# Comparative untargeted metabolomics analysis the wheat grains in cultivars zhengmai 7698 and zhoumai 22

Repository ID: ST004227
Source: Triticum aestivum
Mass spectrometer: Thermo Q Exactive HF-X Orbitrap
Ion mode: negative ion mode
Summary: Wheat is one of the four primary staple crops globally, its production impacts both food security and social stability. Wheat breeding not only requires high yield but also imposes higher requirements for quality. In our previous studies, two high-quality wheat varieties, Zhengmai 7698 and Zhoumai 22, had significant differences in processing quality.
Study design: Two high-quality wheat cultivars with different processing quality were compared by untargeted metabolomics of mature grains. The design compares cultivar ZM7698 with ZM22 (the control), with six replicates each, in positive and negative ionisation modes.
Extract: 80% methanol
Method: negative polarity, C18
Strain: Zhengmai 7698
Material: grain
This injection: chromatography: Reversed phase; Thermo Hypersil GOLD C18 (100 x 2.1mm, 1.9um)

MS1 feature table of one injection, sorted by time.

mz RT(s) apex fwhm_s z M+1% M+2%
656.241 560 4.7e6 5 1 31 -
724.228 560 3.2e6 4 1 28 -
389.246 560 1.7e6 4 - - -
478.294 560 8.1e6 5 1 26 -
792.216 560 2.1e6 4 1 29 -
605.355 560 1.6e6 5 - - -
651.360 560 1.5e6 6 - - -
767.488 560 1.3e6 17 1 56 -
860.203 560 1.3e6 4 - - -
666.605 560 1.2e6 15 - - -
546.281 560 1.2e6 5 - - -
676.306 561 4.8e6 6 1 34 -
783.500 561 3.9e6 21 - - -
281.248 561 2.9e6 9 - - -
1000.738 561 2.8e6 18 1 65 -
465.340 561 1.9e6 15 1 35 -
507.308 561 1.7e6 4 - - -
152.995 561 1.5e6 9 - - -
948.256 561 1.5e6 6 1 34 -
502.227 561 1.3e6 6 - - -
744.294 562 3.6e6 6 1 32 -
812.281 562 2.2e6 7 1 33 -
880.268 562 2.0e6 6 1 40 -
591.193 562 1.7e6 7 1 33 -
1016.243 562 1.4e6 6 1 29 -
491.323 562 3.4e6 5 1 26 -
130.943 562 2.8e6 15 - - -
239.201 562 2.5e6 6 - - -
457.296 562 1.7e6 9 - - -
471.311 563 4.7e6 5 1 30 -
501.224 563 4.5e6 6 - - -
466.294 563 4.0e6 5 1 30 -
569.212 563 1.5e6 7 - - -
297.243 563 6.9e6 6 1 20 -
571.289 563 6.5e6 6 - - -
496.268 563 4.8e6 6 1 23 -
677.500 563 2.3e6 9 1 45 -
112.970 563 2.2e6 11 - - -
457.333 563 2.2e6 5 1 31 -
427.285 563 1.6e6 5 1 27 -
518.250 563 1.6e6 5 - - -
132.922 563 1.3e6 14 - - -
277.181 563 1.1e6 12 - - -
775.537 563 1.1e6 14 - - -
659.181 563 1.1e6 6 - - -
465.307 564 2.3e6 4 1 29 -
365.231 564 1.9e6 5 - - -
563.344 564 3.0e6 4 - - -
491.374 564 2.1e6 9 1 33 59
310.931 565 6.6e6 46 - - -
115.920 565 5.6e6 13 - - -
362.941 565 2.0e6 22 1 16 -
584.526 565 1.1e6 11 1 50 -
619.422 566 2.4e6 14 1 43 -
299.259 566 1.7e6 5 1 20 -
473.328 566 1.5e6 4 1 31 -
918.470 566 1.5e6 18 1 48 -
513.356 566 1.2e6 8 1 34 -
850.483 566 1.9e6 19 1 48 -
473.292 567 1.3e6 5 - - -
441.301 568 1.5e6 12 - - -
439.249 568 1.1e6 4 - - -
399.275 569 8.1e6 5 1 22 -
225.222 569 5.8e6 5 1 16 -
407.202 569 2.9e6 5 1 18 -
475.190 569 2.3e6 5 - - -
543.178 569 2.1e6 5 - - -
889.105 569 1.3e6 6 - - -
413.192 569 7.7e6 4 1 21 -
549.167 569 6.9e6 5 1 24 -
227.201 569 5.2e6 4 1 15 -
617.155 569 5.0e6 5 1 24 -
449.325 569 3.7e6 11 - - -
685.143 569 3.6e6 5 1 27 -
407.175 569 3.0e6 5 1 28 -
753.130 569 2.8e6 5 1 31 -
821.118 569 2.2e6 5 1 30 -
635.127 569 1.6e6 5 1 24 -
447.252 569 1.3e6 6 1 29 -
475.162 569 1.1e6 5 - - -
481.180 570 6.5e6 5 1 24 -
295.189 570 4.0e6 5 1 19 -
499.152 570 2.0e6 5 1 24 -
431.164 570 1.5e6 5 - - -
567.139 570 1.4e6 5 - - -
611.138 570 1.2e6 5 - - -
771.101 570 1.1e6 5 - - -
703.115 570 1.1e6 6 - - -
357.160 570 1.0e6 5 - - -
551.261 571 5.5e6 6 1 28 -
619.248 572 1.9e6 5 1 26 -
327.291 572 1.6e6 5 1 21 -
687.236 572 1.2e6 6 1 29 -
546.282 573 5.6e6 4 1 29 -
459.312 573 1.9e6 5 1 41 -
623.272 573 1.8e6 5 1 30 -
614.269 573 1.8e6 5 1 31 -
682.256 573 1.4e6 4 1 34 -
366.125 573 5.9e6 8 - - -
413.327 573 1.3e6 5 - - -
702.321 574 1.5e6 5 1 45 -
395.316 574 3.9e6 7 1 26 -
634.334 574 3.1e6 5 1 42 -
326.270 574 1.6e6 5 - - -
405.193 574 1.0e6 7 - - -
818.556 575 3.5e6 13 1 52 14
409.236 575 3.2e6 5 - - -
1061.678 575 1.4e6 4 1 54 -
973.627 575 1.1e6 3 - - -
397.332 576 5.8e6 6 1 27 -
517.338 576 1.8e6 5 1 28 -
540.091 576 1.8e6 4 - - -
1017.247 576 1.7e6 9 - - -
1171.637 576 8.0e6 4 1 57 18
530.302 576 6.0e6 6 1 22 34
540.100 576 2.7e6 6 - - -
1375.598 576 2.4e6 5 1 72 -
224.069 576 2.3e6 4 - - -
548.297 576 2.2e6 6 1 35 -
1321.889 576 2.1e6 5 1 85 60
598.289 576 1.9e6 6 1 26 39
540.574 576 1.9e6 7 - - -
666.278 576 1.6e6 5 - - -
606.308 576 1.5e6 5 - - -
584.358 576 1.2e6 5 - - -
806.264 576 1.0e6 7 - - -
874.251 576 1.0e6 6 - - -
948.256 577 6.7e6 8 1 41 11
1239.624 577 5.0e6 4 1 65 22
1480.942 577 4.0e6 7 1 83 40
1307.612 577 3.6e6 4 1 62 22
481.259 577 3.2e6 5 1 32 -
1152.218 577 2.7e6 9 1 31 -
1443.588 577 1.8e6 5 - - -
540.551 577 1.8e6 4 - - -
1220.204 577 1.5e6 10 1 39 -
465.320 577 1.4e6 5 - - -
734.265 577 1.2e6 6 - - -
378.301 577 6.7e6 4 1 26 -
1016.243 577 5.0e6 9 - - -
1084.230 577 3.6e6 9 1 40 -
491.322 577 1.7e6 4 1 24 -
367.128 577 1.5e6 8 - - -
221.629 577 1.4e6 5 - - -
104.401 577 1.4e6 11 - - -
796.632 577 1.2e6 6 1 46 -
453.265 578 5.4e6 5 1 32 -
771.619 578 5.4e6 8 1 36 13
540.370 578 3.3e6 6 - - -
109.513 578 3.0e6 11 - - -
681.623 578 2.8e6 7 - - -
1000.738 578 2.8e6 7 - - -
109.515 578 1.8e6 11 - - -
323.259 578 1.8e6 5 - - -
109.624 578 1.7e6 11 - - -
726.626 578 1.4e6 7 1 59 -
812.626 578 1.3e6 6 1 59 -
666.604 578 1.1e6 3 - - -
584.526 578 1.1e6 5 - - -
816.621 579 5.4e6 6 1 54 20
554.515 579 4.1e6 8 1 37 -
677.375 579 3.5e6 12 1 36 -
457.332 579 3.1e6 4 1 31 -
626.573 579 2.5e6 7 1 37 -
659.365 579 2.2e6 12 1 44 -
522.284 579 2.0e6 6 1 29 -
975.582 579 1.9e6 12 1 63 -
121.028 579 6.1e6 5 - - -
600.521 579 3.1e6 8 1 44 -
397.135 579 2.1e6 13 - - -
327.290 579 1.9e6 5 - - -
417.338 579 1.9e6 5 1 34 -
471.312 580 3.6e6 6 1 34 24
449.311 580 1.3e6 5 - - -
1039.579 580 1.8e6 5 1 70 -
299.259 580 1.3e6 5 - - -
345.205 581 2.0e6 5 - - -
365.231 582 1.1e6 5 - - -
297.243 583 5.6e6 6 1 17 -
447.252 583 3.2e6 7 1 25 -
1007.593 583 1.2e6 14 1 57 -
639.277 583 7.9e6 6 1 29 7
707.264 583 2.8e6 5 1 36 -
1121.585 583 2.5e6 16 1 61 22
843.240 583 1.8e6 5 1 25 -
597.305 584 5.0e6 6 1 25 -
775.252 584 2.2e6 5 1 30 -
112.982 584 1.8e6 3 - - -
551.201 587 2.5e6 5 1 23 -
619.188 587 1.8e6 4 1 22 -
687.178 587 1.2e6 4 - - -
890.541 587 1.1e6 5 1 59 -
687.236 587 4.4e6 4 1 28 -
755.223 587 3.0e6 4 1 29 -
370.296 587 1.9e6 6 1 25 -
525.167 587 1.6e6 4 - - -
891.197 587 1.3e6 5 - - -
457.179 587 1.3e6 4 - - -
661.143 587 1.0e6 4 - - -
389.192 587 1.0e6 4 - - -
